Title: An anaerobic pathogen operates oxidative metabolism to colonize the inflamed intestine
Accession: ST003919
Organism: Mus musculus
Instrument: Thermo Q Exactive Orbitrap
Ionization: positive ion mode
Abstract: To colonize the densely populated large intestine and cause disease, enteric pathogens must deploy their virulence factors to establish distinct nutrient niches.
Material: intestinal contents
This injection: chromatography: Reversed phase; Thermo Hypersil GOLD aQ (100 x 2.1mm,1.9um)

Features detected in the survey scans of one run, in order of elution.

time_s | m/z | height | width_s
196 | 246.1450 | 1.4e6 | 6
196 | 453.1980 | 9.9e5 | 4
196 | 228.0503 | 7.4e6 | 4
196 | 331.1975 | 9.0e5 | 4
197 | 260.1606 | 9.3e5 | 4
197 | 442.2297 | 9.9e5 | 4
197 | 98.5122 | 9.2e5 | 20
198 | 302.1767 | 3.9e6 | 3
198 | 420.1233 | 1.4e6 | 4
198 | 425.2394 | 2.5e6 | 4
199 | 235.1422 | 9.9e5 | 3
199 | 203.1392 | 6.4e6 | 4
200 | 281.1496 | 1.4e6 | 4
200 | 326.1095 | 1.1e6 | 4
200 | 439.6767 | 1.2e6 | 3
201 | 362.1557 | 6.6e6 | 4
201 | 195.1229 | 2.0e6 | 1
201 | 220.1181 | 9.9e5 | 1
202 | 294.1813 | 2.1e6 | 4
202 | 118.0862 | 2.1e6 | 2
202 | 220.1181 | 6.7e6 | 1
202 | 195.1228 | 6.3e6 | 1
202 | 408.1136 | 8.3e5 | 4
203 | 348.1401 | 9.1e5 | 4
203 | 217.1048 | 1.0e6 | 4
204 | 195.1228 | 9.1e6 | 3
204 | 212.1493 | 1.4e6 | 3
204 | 74.0964 | 1.2e6 | 1
204 | 240.1806 | 8.7e5 | 2
205 | 242.0999 | 2.7e6 | 4
205 | 461.2105 | 1.9e6 | 3
205 | 367.2050 | 2.8e6 | 4
205 | 118.0862 | 2.2e6 | 13
208 | 180.0880 | 1.0e6 | 3
208 | 233.1497 | 4.9e6 | 4
208 | 368.1452 | 2.0e6 | 3
208 | 412.1648 | 8.6e5 | 7
210 | 281.1496 | 3.1e6 | 4
210 | 98.5122 | 8.2e5 | 8
211 | 376.1714 | 9.6e5 | 4
